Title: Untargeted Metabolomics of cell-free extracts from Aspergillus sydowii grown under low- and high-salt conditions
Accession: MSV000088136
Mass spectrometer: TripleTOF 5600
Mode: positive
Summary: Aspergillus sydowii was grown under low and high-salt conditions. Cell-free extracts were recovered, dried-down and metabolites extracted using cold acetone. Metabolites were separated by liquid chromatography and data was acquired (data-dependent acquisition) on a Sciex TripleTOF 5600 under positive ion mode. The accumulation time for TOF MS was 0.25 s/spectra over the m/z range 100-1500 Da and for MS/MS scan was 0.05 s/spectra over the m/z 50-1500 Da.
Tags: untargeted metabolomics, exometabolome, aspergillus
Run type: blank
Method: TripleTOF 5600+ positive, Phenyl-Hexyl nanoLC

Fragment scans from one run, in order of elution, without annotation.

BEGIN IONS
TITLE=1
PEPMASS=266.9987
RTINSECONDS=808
129.073 26
147.055 22
151.042 25
153.090 28
155.109 19
165.093 23
179.105 34
181.067 38
190.935 21
193.163 26
203.141 25
207.078 32
208.181 28
209.121 71
211.103 48
221.079 68
221.152 107
221.194 42
225.112 23
225.956 42
226.051 54
231.126 44
236.179 20
249.022 32
249.099 50
249.131 327
250.972 91
266.998 999
END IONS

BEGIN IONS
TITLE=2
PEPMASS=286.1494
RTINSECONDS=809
100.114 58
121.102 47
149.094 140
163.077 46
185.901 65
197.896 63
198.129 53
209.954 45
212.853 77
212.930 57
213.063 75
226.055 999
227.031 57
228.238 72
240.070 66
240.957 51
241.974 53
243.012 163
244.004 56
244.869 72
245.035 236
246.999 43
251.137 49
263.058 56
268.057 76
268.078 45
268.139 84
271.005 42
END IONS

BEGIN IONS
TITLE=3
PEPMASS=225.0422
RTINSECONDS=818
183.962 72
192.980 94
207.032 999
209.027 628
211.005 47
END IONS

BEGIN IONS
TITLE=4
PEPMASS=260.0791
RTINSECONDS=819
59.052 67
156.007 51
157.960 54
160.972 49
189.126 95
189.136 49
190.132 272
198.184 135
202.009 91
202.023 65
204.142 131
207.035 380
209.015 182
214.026 145
217.141 999
218.868 85
218.998 53
219.040 130
219.156 649
225.044 845
225.126 44
225.148 168
237.164 51
241.951 63
242.115 50
242.172 99
242.202 44
243.117 56
END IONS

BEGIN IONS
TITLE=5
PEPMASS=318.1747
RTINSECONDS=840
81.070 569
117.073 220
133.064 208
151.054 999
169.067 352
181.073 243
188.982 497
188.991 372
189.124 528
190.133 872
190.986 281
231.017 309
231.120 343
234.970 692
247.057 461
248.071 356
249.128 356
249.141 250
254.089 720
260.013 291
260.040 291
260.074 510
272.088 447
272.102 410
272.117 224
272.268 987
277.000 827
300.078 587
END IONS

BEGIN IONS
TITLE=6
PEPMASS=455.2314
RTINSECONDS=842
120.081 323
193.133 707
235.108 999
239.114 55
239.163 632
245.088 59
263.106 825
267.149 53
277.131 45
350.184 60
365.149 95
382.183 49
410.174 304
427.052 55
455.230 42
END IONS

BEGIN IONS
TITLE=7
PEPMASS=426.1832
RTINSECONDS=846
196.119 999
213.057 74
276.076 129
426.180 292
END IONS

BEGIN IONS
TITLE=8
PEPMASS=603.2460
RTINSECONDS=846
149.096 91
165.092 64
200.119 122
212.116 108
213.058 298
214.130 113
216.095 73
240.111 642
241.101 67
258.116 114
280.075 62
280.143 109
298.152 165
324.139 145
369.154 107
373.179 107
387.164 110
387.182 73
413.146 415
427.159 96
430.176 507
444.178 143
444.199 189
470.148 60
470.176 999
528.211 675
585.214 112
603.242 486
END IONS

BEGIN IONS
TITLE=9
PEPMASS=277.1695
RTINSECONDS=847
117.070 89
125.096 50
149.081 46
157.047 65
161.094 114
171.098 72
176.983 50
177.089 89
188.985 265
203.104 67
205.082 53
213.054 54
215.127 598
217.138 638
217.863 149
219.033 96
219.157 449
221.119 233
231.072 132
231.102 45
233.033 57
235.168 118
241.115 46
247.057 117
258.883 92
259.021 48
259.050 168
259.154 999
END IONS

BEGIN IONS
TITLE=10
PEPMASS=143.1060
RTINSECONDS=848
55.055 123
69.071 110
83.086 153
84.961 37
97.103 255
98.972 62
107.087 22
125.098 541
143.106 999
END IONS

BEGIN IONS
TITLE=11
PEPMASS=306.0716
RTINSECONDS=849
133.965 54
188.012 74
188.940 53
188.953 53
188.984 106
189.124 64
190.136 53
203.005 55
214.028 147
218.023 228
218.040 63
219.172 999
229.863 88
230.057 58
247.887 91
247.906 97
248.034 73
260.020 100
260.065 87
265.015 82
265.034 50
271.086 51
278.030 103
287.940 52
288.056 223
288.124 52
288.232 52
306.070 88
END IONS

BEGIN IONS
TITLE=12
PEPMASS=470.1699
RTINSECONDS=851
149.096 189
165.092 75
195.088 83
199.070 41
212.114 99
213.056 220
216.103 50
223.080 67
240.109 999
470.174 596
END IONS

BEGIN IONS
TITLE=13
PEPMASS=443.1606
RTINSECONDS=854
125.073 39
131.085 28
138.067 29
149.099 63
153.066 35
165.091 33
171.078 585
185.102 48
213.060 129
213.097 36
227.036 45
293.056 31
315.084 43
340.126 28
368.138 51
385.086 24
425.086 50
425.155 120
425.187 25
427.073 71
443.160 999
END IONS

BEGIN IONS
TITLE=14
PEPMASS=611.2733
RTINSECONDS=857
86.097 140
235.107 162
263.101 69
268.140 106
355.071 121
376.188 999
498.204 155
611.280 172
END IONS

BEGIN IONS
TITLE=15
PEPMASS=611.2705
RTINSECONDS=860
86.097 110
235.108 163
263.106 62
355.070 50
376.188 999
END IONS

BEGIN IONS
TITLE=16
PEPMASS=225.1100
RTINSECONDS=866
71.085 21
105.033 31
137.099 15
137.132 21
138.972 19
142.943 25
147.044 32
151.036 22
151.151 19
165.130 20
179.029 24
179.065 28
182.963 16
183.095 42
183.959 30
183.965 58
184.007 53
197.087 16
197.133 16
207.025 34
207.048 22
207.099 26
207.134 51
207.211 19
209.030 370
211.012 30
225.106 999
END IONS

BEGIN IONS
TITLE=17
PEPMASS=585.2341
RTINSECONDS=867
149.096 30
152.083 13
213.059 34
238.118 33
263.114 21
295.142 12
296.123 41
298.152 36
313.153 20
314.136 43
327.174 43
327.197 15
331.154 14
338.148 81
355.175 310
360.097 16
435.129 36
510.206 23
525.223 15
526.189 104
528.209 12
567.234 24
585.234 999
END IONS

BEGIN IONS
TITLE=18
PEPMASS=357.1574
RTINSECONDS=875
73.049 115
75.047 42
115.039 199
127.097 115
133.047 82
135.063 50
149.099 84
187.977 54
198.031 117
213.059 179
214.034 46
229.047 49
240.084 48
257.249 115
267.000 177
267.995 113
268.997 999
273.053 44
281.060 53
283.050 155
287.016 46
299.296 96
316.116 42
321.146 51
321.175 44
340.135 296
341.012 90
341.030 96
END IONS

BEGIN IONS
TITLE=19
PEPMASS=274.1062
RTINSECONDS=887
119.087 15
121.099 44
123.996 16
149.096 168
151.104 23
165.091 42
167.101 22
215.056 343
274.106 999
END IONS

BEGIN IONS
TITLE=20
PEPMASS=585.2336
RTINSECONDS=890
149.093 34
213.057 55
238.121 27
240.109 75
296.126 34
298.153 31
314.138 24
327.183 47
337.159 14
338.147 88
355.174 348
395.143 27
413.147 132
470.173 121
510.199 110
526.180 27
567.227 33
585.234 999
END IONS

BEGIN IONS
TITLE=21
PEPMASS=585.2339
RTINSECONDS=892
149.095 40
165.092 27
183.087 20
212.114 24
213.058 85
223.087 19
235.121 19
240.109 285
280.140 26
296.123 33
298.153 22
314.136 44
324.140 25
327.179 51
337.157 22
338.147 88
355.173 349
367.140 32
395.139 80
413.148 207
470.171 454
510.186 73
510.210 165
567.221 32
585.236 999
END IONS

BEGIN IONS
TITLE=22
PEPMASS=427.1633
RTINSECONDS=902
121.103 39
138.058 41
140.084 72
149.097 114
156.063 49
156.073 35
169.109 391
180.076 76
185.112 42
197.104 672
213.059 213
272.107 141
352.138 126
427.167 999
END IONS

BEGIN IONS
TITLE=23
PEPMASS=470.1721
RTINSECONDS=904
149.095 97
212.114 75
213.058 132
223.084 58
240.110 999
470.172 962
END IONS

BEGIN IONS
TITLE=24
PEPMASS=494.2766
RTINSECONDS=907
293.129 79
366.184 77
378.181 395
423.241 999
494.279 218
END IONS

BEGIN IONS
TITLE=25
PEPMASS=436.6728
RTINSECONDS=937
121.098 100
147.079 104
149.098 221
165.086 116
175.116 133
201.097 178
211.039 132
211.056 51
213.059 261
232.138 69
258.122 198
322.132 104
328.831 46
385.174 49
387.163 104
387.192 50
404.199 40
411.143 61
413.140 61
413.188 51
414.155 82
425.150 57
427.664 999
428.163 312
430.181 52
END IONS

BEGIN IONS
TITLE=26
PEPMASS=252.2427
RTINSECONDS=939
75.028 30
121.029 25
139.040 74
140.042 71
210.082 25
234.138 610
252.244 999
END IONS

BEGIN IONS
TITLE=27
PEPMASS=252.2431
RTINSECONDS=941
75.027 37
139.038 71
140.041 62
150.027 32
234.139 612
252.244 999
END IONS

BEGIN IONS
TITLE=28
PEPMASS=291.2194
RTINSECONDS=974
57.035 341
73.067 172
99.082 296
123.045 411
141.033 382
157.122 999
161.064 501
179.069 194
185.101 208
189.020 199
200.861 239
203.132 207
219.019 322
233.070 184
233.188 246
245.018 202
245.046 227
245.078 303
245.098 227
254.869 771
255.207 180
258.856 155
258.871 207
272.871 160
272.887 399
273.013 160
273.185 399
273.220 200
END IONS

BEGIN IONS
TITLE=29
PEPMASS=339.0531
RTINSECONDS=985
114.966 20
137.132 14
167.070 16
195.097 22
211.057 13
219.176 14
235.014 14
244.871 19
246.888 19
249.003 19
251.170 34
253.141 24
260.881 20
281.053 330
281.078 22
282.050 107
282.072 16
293.041 21
297.835 21
298.095 21
321.102 83
339.053 999
END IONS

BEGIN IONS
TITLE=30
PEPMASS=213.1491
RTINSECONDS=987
57.074 80
69.071 141
81.071 91
83.087 200
85.104 67
97.102 119
109.103 91
111.118 173
121.100 87
125.096 70
125.132 146
137.130 102
149.094 94
149.132 413
155.106 104
155.142 189
157.099 65
159.118 85
167.070 65
167.143 231
171.119 133
171.986 161
177.123 105
177.162 116
185.155 79
195.139 272
195.174 72
213.152 999
END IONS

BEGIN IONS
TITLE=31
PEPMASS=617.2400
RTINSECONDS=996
144.102 54
149.097 37
172.098 24
213.063 29
270.124 40
288.137 32
313.136 17
330.152 41
330.171 32
346.141 47
359.186 84
370.151 134
387.178 354
542.224 36
542.250 34
542.291 16
560.214 15
617.242 999
END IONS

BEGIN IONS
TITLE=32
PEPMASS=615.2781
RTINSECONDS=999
144.102 664
149.095 28
172.096 228
213.057 38
324.139 31
328.201 67
357.223 42
385.222 324
458.211 42
512.250 29
540.249 487
583.270 29
615.281 999
END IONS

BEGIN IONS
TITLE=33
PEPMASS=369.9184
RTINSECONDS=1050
57.070 45
147.067 361
149.040 290
157.075 149
159.121 300
226.032 89
253.024 757
265.995 388
271.114 392
274.083 295
282.057 999
282.227 300
305.779 416
329.054 216
329.083 108
351.779 446
352.046 446
352.074 670
END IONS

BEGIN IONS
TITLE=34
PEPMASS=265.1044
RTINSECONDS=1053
217.141 999
219.157 824
237.168 53
245.172 246
247.114 55
247.187 195
265.104 990
END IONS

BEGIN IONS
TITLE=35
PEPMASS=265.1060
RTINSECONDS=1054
217.142 999
219.157 974
237.171 56
245.171 228
247.115 81
247.188 218
265.105 831
END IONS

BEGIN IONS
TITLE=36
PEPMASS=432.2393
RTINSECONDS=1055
73.048 12
91.051 12
127.104 15
135.065 16
157.097 13
159.117 16
209.109 15
217.141 285
219.054 23
219.156 137
219.177 17
327.957 20
342.042 15
343.995 15
344.022 22
357.075 27
414.080 38
414.108 21
416.051 29
432.240 999
END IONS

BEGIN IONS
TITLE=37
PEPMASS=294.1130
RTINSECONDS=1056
171.135 237
205.982 78
236.068 999
276.071 68
277.204 91
END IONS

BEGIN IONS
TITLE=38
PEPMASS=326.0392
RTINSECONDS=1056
136.967 104
141.001 175
141.995 334
161.993 56
164.959 114
177.988 89
197.940 447
214.088 97
218.146 229
220.157 99
220.174 99
223.947 265
224.961 266
225.963 821
233.059 237
238.005 68
238.981 137
241.959 999
267.015 72
273.170 110
280.044 148
282.974 75
285.013 305
285.074 262
285.281 337
289.155 75
307.858 117
308.233 272
END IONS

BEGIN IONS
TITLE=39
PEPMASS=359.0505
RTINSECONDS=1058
144.011 98
161.999 89
164.963 80
197.947 80
224.957 56
225.963 686
229.214 80
267.977 99
268.995 67
269.955 584
269.993 43
270.994 79
271.262 489
272.009 45
272.980 42
301.134 162
311.016 97
313.011 136
316.000 47
318.007 153
323.020 999
341.023 47
344.005 42
END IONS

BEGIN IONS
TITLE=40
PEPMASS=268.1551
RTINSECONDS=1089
195.100 50
222.153 51
226.960 40
233.136 999
250.138 59
251.148 110
END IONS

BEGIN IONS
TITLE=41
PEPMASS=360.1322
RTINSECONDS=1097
185.046 251
190.985 56
203.062 43
213.085 45
243.088 156
249.058 40
255.130 93
272.266 75
273.100 999
291.113 54
301.134 235
302.143 95
319.104 533
324.023 179
END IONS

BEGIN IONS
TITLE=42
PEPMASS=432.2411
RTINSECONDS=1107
105.070 609
121.065 303
147.064 76
267.122 271
281.106 83
327.962 45
342.018 74
343.021 80
344.009 95
344.023 68
369.170 64
387.178 999
414.081 95
416.028 95
432.244 607
END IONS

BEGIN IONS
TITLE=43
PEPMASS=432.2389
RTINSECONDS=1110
105.071 704
121.062 135
147.066 93
267.127 298
344.018 118
387.178 999
414.084 49
416.035 78
432.243 357
END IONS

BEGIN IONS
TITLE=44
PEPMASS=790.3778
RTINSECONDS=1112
105.070 442
121.066 159
147.068 108
263.100 54
267.124 324
281.099 59
387.181 999
END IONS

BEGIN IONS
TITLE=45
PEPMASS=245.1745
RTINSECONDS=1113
59.052 119
83.086 47
85.100 57
121.102 57
128.953 56
139.111 142
141.961 116
142.991 43
145.962 258
154.963 64
157.122 191
157.974 62
158.002 194
158.974 412
184.864 81
185.117 999
186.987 179
187.092 46
188.984 68
199.004 204
203.134 73
204.005 413
212.866 46
222.026 47
227.041 101
227.088 60
227.167 194
245.171 942
END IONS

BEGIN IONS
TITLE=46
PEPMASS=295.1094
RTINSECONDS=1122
193.157 50
195.914 41
207.031 166
207.166 49
213.057 121
213.076 40
219.150 43
231.066 94
237.147 47
237.230 40
254.086 999
272.095 198
END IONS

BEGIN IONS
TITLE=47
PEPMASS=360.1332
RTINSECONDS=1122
60.058 131
127.005 46
185.053 43
247.052 47
249.068 234
255.085 72
271.084 180
272.275 57
273.102 427
301.136 296
302.131 71
317.086 105
319.107 999
324.021 260
325.221 41
337.132 66
END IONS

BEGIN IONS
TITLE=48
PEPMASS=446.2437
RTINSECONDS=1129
147.064 59
325.986 44
341.020 316
342.020 999
360.032 42
430.090 242
END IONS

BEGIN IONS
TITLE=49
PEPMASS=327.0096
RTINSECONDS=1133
98.984 613
174.992 999
239.161 97
250.999 550
281.063 78
327.014 152
END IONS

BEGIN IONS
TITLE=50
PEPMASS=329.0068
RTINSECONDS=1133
98.985 836
174.991 999
176.989 400
229.214 61
251.005 245
252.998 439
271.264 334
END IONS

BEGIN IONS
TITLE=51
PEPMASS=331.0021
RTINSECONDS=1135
98.985 999
113.059 80
174.993 486
176.989 907
243.229 83
253.000 700
254.992 378
271.253 53
273.128 279
285.149 42
285.280 71
313.023 74
313.048 98
331.000 148
END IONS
